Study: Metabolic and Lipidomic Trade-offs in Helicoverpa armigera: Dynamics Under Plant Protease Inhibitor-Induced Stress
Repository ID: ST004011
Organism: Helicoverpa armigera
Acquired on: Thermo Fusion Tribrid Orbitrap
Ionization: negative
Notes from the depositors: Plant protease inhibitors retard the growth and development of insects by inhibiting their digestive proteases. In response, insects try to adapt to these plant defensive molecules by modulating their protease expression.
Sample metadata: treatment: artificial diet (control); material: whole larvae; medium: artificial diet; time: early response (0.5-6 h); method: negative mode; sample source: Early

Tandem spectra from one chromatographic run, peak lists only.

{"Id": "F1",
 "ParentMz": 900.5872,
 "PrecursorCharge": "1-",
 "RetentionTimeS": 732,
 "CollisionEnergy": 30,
 "peaks": [[98.0392, 31], [112.9854, 999], [113.9884, 78], [114.9886, 35], [229.7715, 34], [247.0680, 34], [315.1821, 41], [337.6956, 35], [379.3287, 36], [492.8424, 32]]}

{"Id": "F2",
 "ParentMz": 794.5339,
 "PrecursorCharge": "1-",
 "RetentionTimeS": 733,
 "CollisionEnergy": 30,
 "peaks": [[255.2325, 50], [277.2175, 37], [279.2326, 999], [281.2484, 85], [446.3034, 27], [464.3142, 95], [726.5436, 86]]}

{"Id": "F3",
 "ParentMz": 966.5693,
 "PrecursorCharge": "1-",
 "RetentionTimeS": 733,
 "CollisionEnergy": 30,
 "peaks": [[112.9853, 999], [180.9727, 27], [279.2320, 23]]}

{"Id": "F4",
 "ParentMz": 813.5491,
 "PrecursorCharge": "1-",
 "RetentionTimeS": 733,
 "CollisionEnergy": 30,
 "peaks": [[140.0115, 29], [277.2176, 27], [279.2325, 57], [281.2482, 999], [282.2517, 768], [283.2640, 319], [284.2676, 220], [307.3622, 24], [448.8483, 24], [463.9109, 26], [466.4844, 20], [470.0530, 22], [481.3109, 31], [535.1022, 21], [745.5573, 122]]}

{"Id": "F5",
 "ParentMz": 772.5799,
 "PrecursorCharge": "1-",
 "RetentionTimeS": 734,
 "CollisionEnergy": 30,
 "peaks": [[110.9590, 28], [140.0112, 50], [279.2327, 999], [280.2360, 986], [281.2358, 268], [281.2508, 84], [282.2514, 182], [283.2551, 98], [309.2474, 31], [309.2793, 50], [310.2828, 62], [311.2961, 246], [312.2987, 372], [313.3018, 153], [406.8257, 29], [509.3459, 31], [706.1493, 30], [772.5814, 52]]}

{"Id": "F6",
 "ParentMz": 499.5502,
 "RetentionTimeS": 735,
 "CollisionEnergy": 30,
 "peaks": [[140.0587, 918], [152.1261, 968], [177.1649, 999], [365.9760, 912], [374.4354, 875], [497.4477, 979]]}

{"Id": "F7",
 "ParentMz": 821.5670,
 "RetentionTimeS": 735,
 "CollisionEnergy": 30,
 "peaks": [[78.9585, 54], [148.8347, 110], [148.8405, 49], [148.8461, 43], [168.0428, 400], [169.0462, 62], [277.2170, 298], [278.2207, 208], [279.2327, 545], [280.2360, 331], [281.2476, 124], [282.2515, 122], [283.2650, 130], [284.2671, 103], [493.3482, 44], [760.6053, 59], [761.6087, 999], [771.5752, 89]]}

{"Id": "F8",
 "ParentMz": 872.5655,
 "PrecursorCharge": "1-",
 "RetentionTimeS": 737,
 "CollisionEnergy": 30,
 "peaks": [[97.9533, 28], [112.9853, 999], [255.2321, 52], [281.2488, 64], [492.0991, 36], [577.6761, 31], [609.2164, 31], [855.4149, 32]]}

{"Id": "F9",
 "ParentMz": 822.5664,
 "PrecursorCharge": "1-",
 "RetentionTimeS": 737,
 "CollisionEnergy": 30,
 "peaks": [[168.0424, 62], [277.2169, 999], [278.2201, 53], [279.2326, 569], [280.2361, 73], [281.2480, 76], [282.2522, 31], [283.2641, 118], [284.2671, 29], [476.3494, 46], [494.3601, 111], [754.5740, 134], [761.6018, 25], [762.6108, 126], [770.5743, 28], [772.5916, 22]]}

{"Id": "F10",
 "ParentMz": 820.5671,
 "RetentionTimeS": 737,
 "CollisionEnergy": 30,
 "peaks": [[78.9587, 64], [122.9850, 28], [148.8294, 27], [148.8402, 20], [168.0428, 387], [169.0465, 30], [269.2484, 63], [270.2519, 45], [277.2169, 215], [279.2326, 426], [281.2483, 160], [282.2517, 77], [283.2651, 107], [492.3452, 24], [752.5571, 23], [759.6017, 46], [760.6048, 999], [770.5683, 37]]}

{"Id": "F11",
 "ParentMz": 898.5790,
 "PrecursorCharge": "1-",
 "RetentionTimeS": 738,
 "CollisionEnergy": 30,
 "peaks": [[112.9853, 999], [279.2326, 50]]}

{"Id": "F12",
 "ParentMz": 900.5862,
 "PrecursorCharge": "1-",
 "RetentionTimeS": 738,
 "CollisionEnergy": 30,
 "peaks": [[101.0111, 39], [101.0312, 46], [112.9853, 999], [113.9883, 88], [114.9894, 50], [252.7577, 42], [478.7478, 45], [762.4005, 51]]}

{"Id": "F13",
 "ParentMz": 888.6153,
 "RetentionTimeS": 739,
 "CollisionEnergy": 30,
 "peaks": [[88.9739, 85], [101.0237, 77], [102.9566, 844], [112.9853, 999], [144.0415, 80], [163.2002, 80], [277.2170, 739], [279.2329, 419], [295.7218, 82], [366.0279, 92], [392.0867, 78], [466.2863, 102], [752.5582, 211], [760.6041, 326]]}

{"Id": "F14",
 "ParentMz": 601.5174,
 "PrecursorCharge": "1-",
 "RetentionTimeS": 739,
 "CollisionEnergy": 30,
 "peaks": [[77.0116, 177], [115.0993, 192], [119.8961, 192], [148.8156, 379], [148.8214, 401], [148.8270, 385], [148.8335, 999], [148.8393, 421], [148.8455, 236], [148.8512, 301], [182.9335, 183], [349.8647, 173], [380.0600, 195], [450.8938, 185]]}

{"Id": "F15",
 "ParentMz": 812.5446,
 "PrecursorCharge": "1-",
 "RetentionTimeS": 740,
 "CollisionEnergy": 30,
 "peaks": [[140.0114, 25], [277.2169, 34], [279.2323, 52], [280.2358, 27], [281.2483, 999], [283.2639, 308], [480.3089, 48], [744.5544, 98]]}

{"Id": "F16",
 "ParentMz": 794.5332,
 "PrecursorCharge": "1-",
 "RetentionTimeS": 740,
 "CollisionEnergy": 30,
 "peaks": [[255.2330, 60], [277.2174, 42], [279.2325, 999], [281.2479, 89], [446.3045, 36], [464.3141, 110], [726.5433, 89]]}

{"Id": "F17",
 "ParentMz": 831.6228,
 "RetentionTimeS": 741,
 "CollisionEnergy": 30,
 "peaks": [[168.0428, 129], [224.0692, 23], [279.2327, 999], [280.2360, 653], [281.2482, 231], [282.2516, 143], [283.2638, 355], [284.2672, 221], [508.3403, 32], [509.3431, 41], [771.5969, 228]]}

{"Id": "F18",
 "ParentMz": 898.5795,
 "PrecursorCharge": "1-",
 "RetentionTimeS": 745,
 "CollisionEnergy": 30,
 "peaks": [[112.9852, 999], [279.2326, 49]]}

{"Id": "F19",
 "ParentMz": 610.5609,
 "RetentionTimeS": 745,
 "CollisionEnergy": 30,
 "peaks": [[181.1594, 112], [207.1752, 122], [212.2018, 21], [321.3159, 94], [336.3261, 21], [338.3421, 130], [339.3264, 77], [364.3580, 400], [380.3536, 78], [516.5130, 48], [532.5087, 77], [534.5248, 163], [564.5350, 999]]}

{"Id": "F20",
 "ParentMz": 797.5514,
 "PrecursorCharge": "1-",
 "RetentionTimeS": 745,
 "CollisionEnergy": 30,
 "peaks": [[140.0117, 24], [253.2177, 25], [277.2173, 81], [278.2202, 35], [279.2326, 379], [280.2358, 245], [281.2483, 999], [282.2516, 700], [337.3112, 26], [446.3019, 31], [447.3066, 44], [464.3144, 81], [465.3167, 93], [466.3327, 23], [467.3324, 36], [498.1791, 28], [524.8352, 23], [729.5610, 241]]}

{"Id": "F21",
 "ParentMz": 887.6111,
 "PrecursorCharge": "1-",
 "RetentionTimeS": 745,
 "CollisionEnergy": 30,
 "peaks": [[99.0645, 49], [112.9853, 999], [186.9462, 50], [295.2768, 48], [407.3339, 48], [514.6190, 51], [577.2371, 58], [660.2746, 56], [759.6039, 279], [822.2607, 69]]}

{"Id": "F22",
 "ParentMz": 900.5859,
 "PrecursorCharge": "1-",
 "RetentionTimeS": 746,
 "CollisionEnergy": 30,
 "peaks": [[95.9914, 63], [112.9853, 999], [127.9852, 68], [772.5978, 84], [893.3744, 79]]}

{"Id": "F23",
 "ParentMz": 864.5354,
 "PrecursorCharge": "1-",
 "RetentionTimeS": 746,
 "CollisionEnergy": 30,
 "peaks": [[112.9852, 26], [253.2175, 36], [277.2183, 34], [279.2326, 356], [280.2361, 31], [281.2482, 999], [312.6792, 24], [464.3143, 80], [527.9329, 31], [574.9797, 27], [728.5600, 394], [777.8271, 26], [782.3146, 27], [791.2094, 26]]}

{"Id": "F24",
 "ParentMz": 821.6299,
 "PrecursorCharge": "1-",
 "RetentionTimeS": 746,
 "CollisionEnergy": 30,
 "peaks": [[78.9586, 53], [148.8161, 55], [148.8222, 62], [148.8278, 49], [148.8347, 132], [168.0428, 416], [169.0462, 51], [277.2173, 126], [278.2206, 71], [279.2323, 333], [280.2360, 191], [281.2484, 108], [282.2519, 74], [283.2647, 62], [284.2672, 92], [760.6052, 66], [761.6094, 999], [771.5921, 46]]}

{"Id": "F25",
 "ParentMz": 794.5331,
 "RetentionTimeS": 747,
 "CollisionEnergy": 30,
 "peaks": [[255.2327, 59], [277.2173, 23], [279.2326, 999], [281.2485, 113], [446.3047, 23], [464.3141, 102], [726.5413, 95], [734.5951, 21]]}

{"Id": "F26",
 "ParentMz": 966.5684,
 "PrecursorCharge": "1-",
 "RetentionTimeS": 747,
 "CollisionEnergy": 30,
 "peaks": [[89.0329, 27], [112.9853, 999], [167.1030, 28], [168.0631, 32], [180.9721, 38], [208.7809, 34], [212.2393, 27], [281.2487, 42], [533.4738, 34], [544.2825, 29], [933.5050, 37]]}

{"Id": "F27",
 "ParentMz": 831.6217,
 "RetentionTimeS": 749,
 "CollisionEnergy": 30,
 "peaks": [[168.0429, 153], [224.0690, 28], [279.2327, 999], [280.2361, 656], [281.2484, 226], [282.2518, 134], [283.2639, 370], [284.2674, 244], [508.3397, 39], [509.3432, 45], [771.6012, 278]]}

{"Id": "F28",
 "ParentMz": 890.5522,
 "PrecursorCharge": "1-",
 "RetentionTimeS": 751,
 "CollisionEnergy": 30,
 "peaks": [[112.9850, 26], [279.2326, 999], [474.3347, 39], [492.3454, 105], [754.5745, 206]]}

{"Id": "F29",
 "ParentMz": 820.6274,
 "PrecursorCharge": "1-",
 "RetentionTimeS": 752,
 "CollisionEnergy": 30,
 "peaks": [[78.9586, 77], [122.9848, 26], [168.0427, 431], [169.0460, 33], [254.8422, 21], [269.2487, 43], [270.2515, 24], [277.2166, 186], [279.2327, 439], [281.2483, 180], [282.2515, 65], [283.2655, 130], [475.3048, 20], [508.3401, 23], [523.7881, 24], [759.5990, 49], [760.6046, 999], [770.5717, 44]]}

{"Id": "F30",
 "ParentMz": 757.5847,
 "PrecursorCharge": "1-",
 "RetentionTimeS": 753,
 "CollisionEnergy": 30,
 "peaks": [[140.0111, 21], [279.2327, 957], [280.2361, 999], [281.2369, 307], [282.2402, 43], [282.2523, 60], [476.3457, 38], [477.3494, 27], [493.3496, 58], [494.3553, 71], [495.3600, 77], [757.5911, 88]]}
